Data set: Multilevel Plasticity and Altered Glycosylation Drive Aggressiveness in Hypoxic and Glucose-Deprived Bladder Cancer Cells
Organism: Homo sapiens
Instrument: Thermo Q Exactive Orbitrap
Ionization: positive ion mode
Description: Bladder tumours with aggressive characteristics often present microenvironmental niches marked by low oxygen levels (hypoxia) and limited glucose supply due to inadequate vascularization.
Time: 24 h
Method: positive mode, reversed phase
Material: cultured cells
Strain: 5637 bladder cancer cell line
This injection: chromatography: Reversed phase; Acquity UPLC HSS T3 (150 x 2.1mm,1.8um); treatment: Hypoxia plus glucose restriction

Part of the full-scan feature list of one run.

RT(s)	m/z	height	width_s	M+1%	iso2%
674	595.5302	4.8e4	16	-	-
675	136.0046	3.1e5	9	-	-
675	581.4742	2.5e5	308	-	-
675	543.5133	7.1e4	283	-	-
675	512.4760	5.6e4	32	-	-
677	521.4744	1.7e5	194	-	-
677	452.4250	9.9e4	220	-	-
677	579.4587	7.7e4	100	-	-
677	514.4412	5.8e4	28	-	-
677	526.5341	5.4e4	8	-	-
677	600.5713	4.9e4	11	-	-
678	544.4880	6.1e4	27	-	-
679	153.1274	5.4e4	7	-	-
679	549.4288	5.1e4	7	-	-
681	385.2349	6.5e4	8	-	-
681	75.1005	5.7e4	23	-	-
682	179.0637	3.1e5	441	-	-
682	621.5432	6.9e4	19	-	-
682	479.4444	4.9e4	11	-	-
683	626.2330	1.5e5	160	42	-
683	136.0330	1.1e5	37	-	-
683	569.5294	1.1e5	294	-	-
683	136.0089	9.5e4	37	-	-
683	180.0640	8.5e4	317	-	-
683	558.5280	7.4e4	133	-	-
683	560.5480	6.8e4	28	-	-
683	538.5553	6.6e4	24	-	-
683	137.0596	6.5e4	25	-	-
683	111.0206	6.1e4	7	-	-
683	522.4787	5.9e4	49	-	-
683	91.0548	5.8e4	15	-	-
683	114.1241	4.7e4	19	-	-
683	153.0909	4.7e4	11	-	-
685	572.4937	3.6e5	310	-	-
685	557.5285	1.1e5	304	-	-
685	134.0967	1.0e5	386	-	-
685	166.0487	5.6e4	19	-	-
685	465.4288	4.7e4	13	-	-
686	502.4409	9.4e4	215	-	-
686	174.0896	6.9e4	36	-	-
687	178.1590	6.3e4	23	-	-
687	431.3518	5.6e4	19	-	-
687	705.5807	5.1e4	25	-	-
689	625.2355	2.2e5	160	-	-
689	130.1228	1.5e5	33	-	-
689	174.1200	7.1e4	89	-	-
689	270.3154	6.5e4	23	-	-
689	124.0760	6.2e4	51	-	-
689	174.1890	6.2e4	25	-	-
689	607.5302	4.7e4	13	-	-
690	609.5052	3.0e5	306	-	-
690	429.3725	2.0e5	12	33	-
690	529.4999	6.4e4	20	-	-
690	778.5352	5.6e4	12	-	-
690	137.1325	5.3e4	41	-	-
690	178.0321	5.2e4	31	-	-
691	136.0652	3.5e5	7	-	-
691	109.0110	1.7e5	314	-	-
691	447.3469	1.2e5	16	-	-
691	543.4583	1.1e5	209	-	-
691	186.2217	7.7e4	377	-	-
691	214.1261	7.0e4	182	-	-
691	103.0951	6.9e4	113	-	-
691	174.0658	6.2e4	12	-	-
691	481.4598	5.4e4	15	-	-
691	134.0603	4.7e4	25	-	-
693	136.0052	2.3e5	15	-	-
693	136.0326	8.9e4	45	-	-
693	550.5570	6.4e4	115	-	-
693	89.0603	5.6e4	55	-	-
693	168.1383	5.2e4	57	-	-
694	136.0364	2.3e5	12	-	-
694	190.9572	7.9e4	254	-	-
694	250.9876	7.0e4	15	-	-
694	81.0177	6.7e4	13	-	-
695	249.1848	1.3e5	11	-	-
695	356.2793	1.0e5	5	-	-
697	136.0388	2.9e5	13	-	-
697	444.4044	2.3e5	13	30	-
697	165.0562	1.1e5	315	-	-
697	834.2377	7.8e4	292	-	-
697	150.0434	7.3e4	24	-	-
697	438.4089	5.0e4	20	-	-
697	138.0910	4.7e4	12	-	-
698	189.1102	6.2e4	193	-	-
698	444.4564	6.0e4	11	-	-
698	335.2215	5.5e4	20	-	-
698	128.1435	5.0e4	8	-	-
701	336.3257	2.0e5	5	-	-
701	188.1433	9.2e4	486	-	-
701	151.0368	6.5e4	95	-	-
701	534.4577	5.8e4	13	-	-
702	549.4290	4.4e4	13	-	-
703	649.5349	5.1e4	16	-	-
705	377.2684	7.7e4	11	-	-
705	199.1694	5.9e4	27	-	-
705	585.5457	5.0e4	15	-	-
705	114.1240	3.9e4	13	-	-
706	529.4993	4.5e4	5	-	-
707	562.5576	6.1e4	45	-	-
